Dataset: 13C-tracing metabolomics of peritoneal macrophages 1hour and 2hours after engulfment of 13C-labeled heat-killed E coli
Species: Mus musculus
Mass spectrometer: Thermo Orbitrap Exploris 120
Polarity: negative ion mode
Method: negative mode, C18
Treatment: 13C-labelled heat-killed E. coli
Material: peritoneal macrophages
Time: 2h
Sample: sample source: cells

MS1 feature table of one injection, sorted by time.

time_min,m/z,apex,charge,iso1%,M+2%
2.17,523.217,2.3e5,-,-,-
2.18,91.022,5.2e5,-,-,-
2.18,817.579,4.5e5,-,-,-
2.18,314.078,3.8e5,-,-,-
2.18,479.118,3.5e5,-,-,-
2.18,297.047,3.4e5,-,-,-
2.18,93.824,2.4e5,-,-,-
2.18,655.357,2.1e5,-,-,-
2.18,413.175,1.5e5,-,-,-
2.18,315.076,3.9e5,-,-,-
2.18,421.299,2.9e5,-,-,-
2.18,227.202,1.8e5,-,-,-
2.18,663.488,1.5e5,-,-,-
2.18,326.188,1.5e5,-,-,-
2.18,101.024,1.4e5,-,-,-
2.18,822.548,1.3e5,-,-,-
2.18,526.203,1.1e5,-,-,-
2.19,404.292,4.4e5,-,-,-
2.19,134.897,2.6e5,-,-,-
2.19,545.264,2.4e5,-,-,-
2.19,479.323,1.9e5,-,-,-
2.19,775.548,1.2e5,-,-,-
2.19,412.171,5.6e5,-,-,-
2.19,645.532,4.5e5,1,47,-
2.19,611.037,4.4e5,-,-,-
2.19,841.578,3.4e5,-,-,-
2.19,579.412,3.0e5,-,-,-
2.19,447.172,2.3e5,-,-,-
2.19,417.172,1.9e5,-,-,-
2.19,91.305,1.6e5,-,-,-
2.19,409.271,1.6e5,-,-,-
2.19,509.261,4.9e5,-,-,-
2.19,368.219,4.9e5,-,-,-
2.19,393.313,3.3e5,-,-,-
2.19,455.268,3.0e5,-,-,-
2.19,593.390,2.3e5,-,-,-
2.19,115.040,2.1e5,-,-,-
2.19,773.633,1.7e5,-,-,-
2.19,404.328,1.3e5,-,-,-
2.20,389.335,4.9e5,-,-,-
2.20,612.386,4.0e5,-,-,-
2.20,844.606,3.1e5,-,-,-
2.20,439.256,2.7e5,-,-,-
2.20,843.595,2.7e5,-,-,-
2.20,868.607,2.5e5,-,-,-
2.20,284.268,2.5e5,-,-,-
2.20,66.010,2.1e5,-,-,-
2.20,348.203,2.0e5,-,-,-
2.20,281.249,2.0e5,-,-,-
2.20,778.559,2.0e5,-,-,-
2.20,803.562,1.9e5,-,-,-
2.20,451.300,1.4e5,-,-,-
2.20,612.404,5.3e5,-,-,-
2.20,363.185,3.7e5,-,-,-
2.20,847.647,1.8e5,-,-,-
2.21,343.267,3.0e5,-,-,-
2.21,678.452,1.9e5,-,-,-
2.21,766.518,1.4e5,-,-,-
2.21,468.234,1.4e5,-,-,-
2.21,307.205,4.2e5,-,-,-
2.21,688.581,3.7e5,-,-,-
2.21,819.595,2.9e5,-,-,-
2.21,495.318,1.6e5,-,-,-
2.21,138.890,1.3e5,-,-,-
2.22,469.293,5.6e5,-,-,-
2.22,780.592,4.4e5,-,-,-
2.22,597.368,4.0e5,-,-,-
2.22,654.359,4.0e5,-,-,-
2.22,580.360,3.3e5,-,-,-
2.22,613.400,2.5e5,-,-,-
2.22,548.424,2.4e5,-,-,-
2.22,93.824,2.1e5,-,-,-
2.22,97.579,1.9e5,-,-,-
2.22,819.496,1.8e5,-,-,-
2.22,368.226,1.6e5,-,-,-
2.22,513.238,1.4e5,-,-,-
2.22,409.262,2.9e5,-,-,-
2.22,510.263,2.6e5,-,-,-
2.22,793.535,2.1e5,-,-,-
2.22,91.305,1.5e5,-,-,-
2.23,779.589,5.1e5,-,-,-
2.23,792.576,4.9e5,1,60,-
2.23,457.211,4.6e5,-,-,-
2.23,387.294,2.9e5,-,-,-
2.23,535.349,2.1e5,-,-,-
2.23,443.178,2.0e5,-,-,-
2.23,740.538,1.6e5,-,-,-
2.23,734.499,1.4e5,-,-,-
2.23,239.165,1.1e5,-,-,-
2.23,308.198,5.0e5,-,-,-
2.23,842.591,4.4e5,-,-,-
2.23,412.173,4.3e5,-,-,-
2.23,521.397,4.0e5,-,-,-
2.23,299.099,3.6e5,-,-,-
2.23,372.294,2.6e5,-,-,-
2.23,758.498,2.5e5,-,-,-
2.23,804.612,2.2e5,-,-,-
2.23,785.670,1.6e5,-,-,-
2.23,459.255,1.6e5,-,-,-
2.23,804.574,1.4e5,-,-,-
2.23,521.387,5.3e5,1,40,-
2.23,539.326,4.5e5,-,-,-
2.23,599.508,3.0e5,-,-,-
2.23,604.462,2.6e5,-,-,-
2.23,385.154,2.6e5,-,-,-
2.23,461.349,2.3e5,-,-,-
2.23,561.438,2.3e5,-,-,-
2.23,515.235,2.1e5,-,-,-
2.23,867.595,1.8e5,-,-,-
2.23,525.311,1.8e5,-,-,-
2.23,569.282,1.8e5,-,-,-
2.23,283.228,1.7e5,-,-,-
2.23,419.169,1.6e5,-,-,-
2.23,76.300,1.3e5,-,-,-
2.24,418.344,4.7e5,-,-,-
2.24,413.166,3.7e5,-,-,-
2.24,470.286,2.9e5,-,-,-
2.24,421.156,1.4e5,-,-,-
2.24,611.384,5.6e5,-,-,-
2.24,547.422,4.6e5,-,-,-
2.24,527.253,4.5e5,-,-,-
2.24,422.151,3.4e5,-,-,-
2.24,595.369,2.1e5,-,-,-
2.24,257.212,1.8e5,-,-,-
2.25,760.513,5.6e5,-,-,-
2.25,65.015,3.9e5,-,-,-
2.25,766.517,1.6e5,-,-,-
2.25,752.555,1.5e5,-,-,-
2.25,197.155,2.8e5,-,-,-
2.25,586.532,1.6e5,-,-,-
2.26,341.270,3.5e5,-,-,-
2.26,221.155,3.2e5,-,-,-
2.26,331.284,2.6e5,-,-,-
2.26,423.145,1.7e5,-,-,-
2.26,677.449,3.8e5,-,-,-
2.26,365.247,3.0e5,-,-,-
2.26,305.186,2.9e5,-,-,-
2.26,554.348,2.4e5,2,62,-
2.26,686.970,2.3e5,-,-,-
2.26,598.371,2.2e5,-,-,-
2.26,97.327,2.1e5,-,-,-
2.26,749.532,1.9e5,-,-,-
2.26,503.163,1.7e5,-,-,-
2.27,794.570,3.8e5,-,-,-
2.27,768.548,3.4e5,-,-,-
2.27,813.547,3.2e5,1,76,-
2.27,871.691,3.0e5,-,-,-
2.27,619.480,2.9e5,-,-,-
2.27,821.546,2.2e5,-,-,-
2.27,758.579,2.2e5,-,-,-
2.27,868.606,2.2e5,-,-,-
2.27,549.384,1.8e5,-,-,-
2.28,491.359,5.3e5,1,21,-
2.28,390.329,3.5e5,-,-,-
2.28,481.115,2.2e5,-,-,-
2.28,367.254,1.8e5,-,-,-
2.28,845.635,1.6e5,-,-,-
2.28,836.544,4.2e5,-,-,-
2.28,166.994,3.3e5,-,-,-
2.28,744.554,2.5e5,-,-,-
2.28,297.280,1.9e5,-,-,-
2.28,135.043,1.3e5,-,-,-
2.28,734.534,3.6e5,-,-,-
2.28,88.004,2.8e5,-,-,-
2.28,402.142,2.4e5,-,-,-
2.28,761.516,2.4e5,-,-,-
2.28,132.868,2.2e5,-,-,-
2.28,779.569,1.3e5,-,-,-
2.29,445.247,4.4e5,-,-,-
2.29,537.383,4.2e5,-,-,-
2.29,405.286,3.4e5,-,-,-
2.29,422.151,3.0e5,-,-,-
2.29,866.591,3.0e5,-,-,-
2.29,411.234,2.9e5,-,-,-
2.29,413.084,2.8e5,-,-,-
2.29,412.172,2.7e5,-,-,-
2.29,423.112,2.6e5,-,-,-
2.29,762.508,2.5e5,-,-,-
2.29,233.155,2.4e5,-,-,-
2.29,700.528,2.3e5,-,-,-
2.29,135.971,1.9e5,-,-,-
2.29,299.259,1.8e5,-,-,-
2.29,483.328,1.5e5,-,-,-
2.29,536.406,4.8e5,-,-,-
2.29,843.518,4.3e5,1,71,-
2.29,312.172,3.9e5,-,-,-
2.29,367.245,3.4e5,-,-,-
2.29,564.250,2.7e5,-,-,-
2.29,395.239,2.7e5,-,-,-
2.29,128.035,1.7e5,-,-,-
2.29,91.317,1.5e5,-,-,-
2.29,777.564,1.5e5,-,-,-
2.29,796.547,1.4e5,-,-,-
2.30,481.302,4.3e5,-,-,-
2.30,285.244,2.7e5,-,-,-
2.30,703.596,2.5e5,-,-,-
2.30,530.469,2.1e5,-,-,-
2.30,794.528,2.0e5,-,-,-
2.30,778.576,2.0e5,-,-,-
2.30,363.274,1.7e5,-,-,-
2.30,752.553,1.5e5,-,-,-
2.30,468.234,1.5e5,-,-,-
2.30,471.274,1.4e5,-,-,-
2.30,702.543,1.2e5,-,-,-
2.30,381.241,3.5e5,-,-,-
2.30,89.024,2.8e5,-,-,-
2.30,283.228,1.7e5,-,-,-
2.30,71.014,1.5e5,-,-,-
2.30,439.124,1.5e5,-,-,-
2.30,864.623,1.2e5,-,-,-
2.31,769.502,5.5e5,-,-,-
2.31,155.002,5.1e5,-,-,-
2.31,452.294,2.2e5,-,-,-
2.31,647.307,1.8e5,-,-,-
2.31,817.535,1.6e5,-,-,-
2.31,717.527,1.3e5,-,-,-
2.31,881.518,5.0e5,1,60,-
2.31,87.009,2.9e5,-,-,-
2.31,369.267,2.8e5,-,-,-
2.31,413.231,2.4e5,-,-,-
2.31,91.317,1.9e5,-,-,-
2.31,673.481,1.8e5,-,-,-
2.31,375.257,1.8e5,-,-,-
2.31,665.316,1.7e5,-,-,-
2.32,185.028,4.7e5,-,-,-
2.32,365.279,3.5e5,-,-,-
2.32,399.252,3.4e5,-,-,-
2.32,425.071,3.3e5,-,-,-
2.32,551.363,3.3e5,-,-,-
2.32,435.164,2.8e5,-,-,-
2.32,415.211,2.5e5,-,-,-
2.32,907.533,2.4e5,-,-,-
2.32,134.897,2.2e5,-,-,-
2.32,382.264,2.0e5,-,-,-
2.32,240.081,1.1e5,-,-,-
2.32,433.167,5.0e5,-,-,-
2.32,534.354,4.4e5,-,-,-
2.32,565.245,3.6e5,-,-,-
2.32,389.340,3.2e5,-,-,-
2.32,672.456,3.0e5,-,-,-
2.32,775.547,2.7e5,-,-,-
2.32,762.529,2.6e5,-,-,-
2.32,402.142,2.5e5,-,-,-
2.32,523.217,2.4e5,-,-,-
2.32,795.574,2.3e5,-,-,-
2.32,837.547,2.3e5,-,-,-
2.32,701.539,2.2e5,-,-,-
2.32,298.156,1.6e5,-,-,-
2.32,129.056,1.6e5,-,-,-
2.32,595.370,1.4e5,-,-,-
2.32,735.537,1.3e5,-,-,-
2.32,845.635,1.3e5,-,-,-
2.32,227.202,1.0e5,-,-,-
2.32,525.201,4.7e5,-,-,-
2.32,330.292,4.0e5,-,-,-
2.32,236.096,3.2e5,-,-,-
2.32,713.492,3.2e5,-,-,-
2.32,343.182,2.2e5,-,-,-
2.32,187.098,2.0e5,-,-,-
2.32,116.925,1.8e5,-,-,-
2.32,887.557,1.7e5,-,-,-
2.32,861.550,1.7e5,-,-,-
2.32,380.247,1.6e5,-,-,-
2.32,519.258,1.4e5,-,-,-
2.32,779.517,1.4e5,-,-,-
2.32,589.469,1.2e5,-,-,-
2.33,613.560,3.0e5,-,-,-
2.33,725.493,1.6e5,-,-,-
2.33,845.533,5.5e5,-,-,-
2.33,383.257,3.4e5,-,-,-
2.33,688.482,2.5e5,-,-,-
2.33,814.559,2.0e5,-,-,-
2.33,136.893,1.9e5,-,-,-
2.34,673.462,3.1e5,-,-,-
2.34,724.528,2.9e5,1,56,-
2.34,700.988,2.4e5,-,-,-
2.34,747.518,1.8e5,-,-,-
2.34,641.573,1.7e5,-,-,-
2.34,864.122,1.5e5,-,-,-
2.34,475.382,1.4e5,-,-,-
2.34,433.335,1.3e5,-,-,-
2.34,864.574,1.3e5,-,-,-
2.34,369.268,4.8e5,-,-,-
2.34,710.471,2.9e5,-,-,-
2.34,171.103,2.5e5,-,-,-
2.34,284.268,2.3e5,-,-,-
2.34,95.280,2.1e5,-,-,-
2.34,178.067,1.8e5,-,-,-
2.34,413.231,1.7e5,-,-,-
2.34,295.228,1.4e5,-,-,-
2.34,248.973,1.3e5,-,-,-
2.34,549.383,1.2e5,-,-,-
2.35,389.287,5.3e5,1,23,-
2.35,429.214,3.5e5,-,-,-
2.35,846.537,2.4e5,-,-,-
2.35,101.024,2.3e5,-,-,-
2.35,419.169,2.2e5,-,-,-
2.35,763.511,1.7e5,-,-,-
2.35,126.905,1.6e5,-,-,-
2.35,749.996,1.4e5,-,-,-
2.35,586.362,1.3e5,-,-,-
2.35,98.171,1.8e5,-,-,-
2.35,158.871,1.7e5,-,-,-
2.35,522.221,1.4e5,-,-,-
2.36,686.467,4.8e5,-,-,-
2.36,417.172,3.8e5,-,-,-
2.36,291.200,3.7e5,-,-,-
2.36,521.387,2.4e5,-,-,-
2.36,807.503,2.3e5,-,-,-
2.36,511.382,1.5e5,-,-,-
2.36,526.203,1.4e5,-,-,-
2.36,192.083,9.4e4,-,-,-
2.36,701.539,1.9e5,-,-,-
2.36,725.996,1.6e5,-,-,-
2.36,160.911,1.5e5,-,-,-
2.36,515.235,1.4e5,-,-,-
2.36,278.188,1.0e5,-,-,-
2.37,687.981,5.5e5,-,-,-
2.37,723.981,5.3e5,-,-,-
2.37,128.010,5.1e5,-,-,-
2.37,367.246,3.6e5,-,-,-
2.37,710.973,3.1e5,-,-,-
2.37,673.964,2.7e5,-,-,-
2.37,293.180,2.5e5,-,-,-
2.37,345.174,2.4e5,-,-,-
2.37,758.498,2.1e5,-,-,-
2.37,910.553,1.7e5,-,-,-
2.37,279.048,1.6e5,-,-,-
2.37,757.524,1.4e5,-,-,-
2.37,313.165,1.2e5,-,-,-
2.37,413.167,1.0e5,-,-,-
2.37,585.528,3.4e5,-,-,-
2.37,165.019,3.3e5,-,-,-
2.37,818.548,2.5e5,-,-,-
2.37,519.258,2.0e5,-,-,-
2.37,75.009,1.7e5,-,-,-
2.37,369.241,1.5e5,-,-,-
2.37,135.042,1.4e5,-,-,-
2.37,732.439,1.3e5,-,-,-
2.37,369.268,4.9e5,-,-,-
2.37,335.236,1.7e5,-,-,-
2.37,863.619,1.5e5,-,-,-
2.37,528.256,1.3e5,-,-,-
2.38,398.258,2.2e5,-,-,-
2.38,796.545,1.5e5,-,-,-
2.38,726.544,1.5e5,-,-,-
2.38,161.022,1.4e5,-,-,-
2.38,828.569,1.3e5,-,-,-
2.38,94.925,1.1e5,-,-,-
2.38,615.360,1.0e5,-,-,-
2.38,673.563,3.0e5,-,-,-
2.38,402.143,2.9e5,-,-,-
2.38,871.548,2.6e5,-,-,-
2.38,700.529,2.2e5,-,-,-
2.38,71.014,2.0e5,-,-,-
2.38,178.067,1.9e5,-,-,-
2.38,92.928,1.5e5,-,-,-
2.38,566.247,1.4e5,-,-,-
2.39,736.487,3.5e5,2,102,-
2.39,493.188,3.0e5,-,-,-
2.39,307.205,2.7e5,-,-,-
2.39,872.694,2.5e5,-,-,-
2.39,91.317,2.3e5,-,-,-
2.39,587.355,2.1e5,-,-,-
2.39,623.215,2.1e5,-,-,-
2.39,672.958,2.1e5,-,-,-
2.39,601.524,1.8e5,-,-,-
2.39,492.192,1.5e5,-,-,-
2.39,431.320,1.4e5,-,-,-
2.39,842.548,1.2e5,-,-,-
2.39,876.625,1.0e5,-,-,-
2.39,611.329,3.0e5,-,-,-
2.39,89.024,2.4e5,-,-,-
2.39,471.274,1.8e5,-,-,-
2.39,112.999,1.6e5,-,-,-
2.39,390.295,1.5e5,-,-,-
2.39,68.996,1.3e5,-,-,-
2.39,779.571,1.3e5,-,-,-
2.39,187.098,1.2e5,-,-,-
2.40,408.269,3.4e5,-,-,-
2.40,94.981,3.0e5,-,-,-
2.40,470.287,1.8e5,-,-,-
2.40,586.532,1.6e5,-,-,-
2.40,673.481,1.5e5,-,-,-
2.40,844.564,1.2e5,-,-,-
2.40,337.143,3.1e5,-,-,-
2.40,371.317,2.4e5,-,-,-
2.40,180.034,2.0e5,-,-,-
2.40,717.527,2.0e5,-,-,-
2.40,301.166,1.9e5,-,-,-
2.40,458.261,1.8e5,-,-,-
2.40,72.993,1.7e5,-,-,-
2.40,595.370,1.4e5,-,-,-
2.40,158.912,1.4e5,-,-,-
2.41,93.021,2.2e5,-,-,-
2.41,338.237,1.6e5,-,-,-
2.41,308.198,1.5e5,-,-,-
2.41,439.256,1.4e5,-,-,-
2.41,725.532,1.4e5,-,-,-
2.41,461.349,1.4e5,-,-,-
